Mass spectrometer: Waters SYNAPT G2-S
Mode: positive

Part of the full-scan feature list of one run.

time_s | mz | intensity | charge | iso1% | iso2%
35 | 199.074 | 3.0e3 | - | - | -
37 | 216.138 | 9.7e4 | - | - | -
37 | 202.119 | 3.7e3 | - | - | -
37 | 232.134 | 2.6e3 | - | - | -
37 | 204.138 | 1.9e3 | - | - | -
38 | 285.075 | 2.0e4 | - | - | -
38 | 269.080 | 4.6e3 | - | - | -
38 | 139.039 | 1.9e3 | - | - | -
38 | 119.085 | 1.9e3 | - | - | -
39 | 255.065 | 2.8e5 | - | - | -
39 | 243.101 | 2.9e4 | - | - | -
39 | 123.044 | 2.7e4 | 1 | 6 | -
39 | 234.148 | 2.0e4 | 1 | 16 | -
39 | 133.065 | 9.5e3 | - | - | -
39 | 107.049 | 7.4e3 | - | - | -
39 | 190.123 | 6.5e3 | - | - | -
39 | 175.148 | 3.0e3 | - | - | -
39 | 211.168 | 2.8e3 | - | - | -
39 | 121.101 | 2.3e3 | - | - | -
39 | 149.060 | 1.8e3 | - | - | -
40 | 251.161 | 5.5e3 | 1 | 20 | -
40 | 398.969 | 3.7e3 | - | - | -
40 | 382.995 | 3.1e3 | - | - | -
42 | 164.070 | 9.5e3 | - | - | -
42 | 271.059 | 5.8e3 | - | - | -
42 | 174.091 | 2.8e3 | - | - | -
42 | 173.107 | 1.8e3 | - | - | -
43 | 134.060 | 2.0e5 | - | - | -
43 | 106.065 | 1.4e4 | - | - | -
43 | 187.123 | 9.2e3 | - | - | -
43 | 122.060 | 7.4e3 | - | - | -
43 | 156.102 | 6.4e3 | - | - | -
43 | 110.060 | 5.0e3 | - | - | -
43 | 118.065 | 2.7e3 | - | - | -
43 | 116.050 | 2.3e3 | - | - | -
43 | 250.143 | 2.2e3 | - | - | -
43 | 289.928 | 2.0e3 | - | - | -
44 | 255.064 | 5.8e4 | 1 | 12 | -
44 | 351.015 | 6.1e3 | - | - | -
44 | 177.102 | 3.9e3 | - | - | -
44 | 128.107 | 2.2e3 | - | - | -
45 | 323.057 | 1.1e4 | - | - | -
45 | 149.059 | 3.7e3 | - | - | -
45 | 139.123 | 2.6e3 | - | - | -
45 | 144.044 | 2.1e3 | - | - | -
47 | 285.075 | 5.1e3 | - | - | -
48 | 122.060 | 4.9e4 | - | - | -
48 | 202.016 | 4.5e4 | - | - | -
48 | 166.086 | 2.3e3 | - | - | -
49 | 329.109 | 6.5e4 | - | - | -
51 | 182.128 | 4.3e4 | - | - | -
51 | 144.102 | 3.1e3 | - | - | -
51 | 196.144 | 1.8e3 | - | - | -
52 | 365.156 | 3.9e4 | - | - | -
52 | 344.151 | 3.6e4 | - | - | -
52 | 349.182 | 2.1e4 | - | - | -
52 | 168.113 | 1.9e4 | 1 | 11 | -
52 | 321.130 | 1.8e4 | - | - | -
52 | 281.106 | 1.3e4 | - | - | -
52 | 261.130 | 1.0e4 | - | - | -
52 | 277.104 | 5.5e3 | - | - | -
52 | 283.174 | 4.8e3 | - | - | -
52 | 154.097 | 4.6e3 | - | - | -
52 | 133.086 | 4.1e3 | - | - | -
52 | 166.050 | 3.7e3 | - | - | -
52 | 217.104 | 3.5e3 | - | - | -
52 | 297.136 | 3.2e3 | - | - | -
52 | 230.248 | 3.2e3 | - | - | -
52 | 209.127 | 2.9e3 | - | - | -
52 | 137.107 | 2.9e3 | - | - | -
52 | 108.045 | 2.8e3 | - | - | -
52 | 207.112 | 2.5e3 | - | - | -
52 | 221.152 | 2.2e3 | - | - | -
52 | 126.091 | 2.1e3 | - | - | -
52 | 126.022 | 2.1e3 | - | - | -
53 | 151.112 | 2.8e3 | - | - | -
53 | 219.136 | 2.8e3 | - | - | -
54 | 127.039 | 4.0e3 | - | - | -
54 | 268.153 | 2.9e3 | - | - | -
55 | 175.034 | 2.6e3 | - | - | -
55 | 206.982 | 1.9e3 | - | - | -
55 | 191.008 | 1.8e3 | - | - | -
60 | 140.082 | 4.5e3 | 1 | 13 | -
60 | 610.181 | 4.1e3 | 1 | 61 | 43
61 | 153.066 | 3.4e4 | 1 | 7 | -
61 | 215.084 | 2.7e3 | 1 | 15 | -
61 | 761.217 | 2.5e3 | - | - | -
61 | 139.915 | 2.0e3 | - | - | -
62 | 136.039 | 6.4e4 | 1 | 6 | 1
62 | 686.199 | 4.8e3 | 1 | 46 | 19
62 | 833.238 | 4.4e3 | - | - | -
62 | 284.330 | 3.1e3 | - | - | -
62 | 108.044 | 2.2e3 | - | - | -
63 | 154.050 | 1.1e4 | 1 | 9 | -
63 | 362.368 | 2.9e3 | 1 | 11 | -
63 | 168.065 | 2.5e3 | 1 | 12 | -
64 | 175.047 | 4.6e3 | 1 | 8 | -
64 | 298.096 | 3.2e3 | 1 | 16 | 8
64 | 154.086 | 2.7e3 | - | - | -
70 | 142.086 | 2.4e3 | 1 | 10 | -
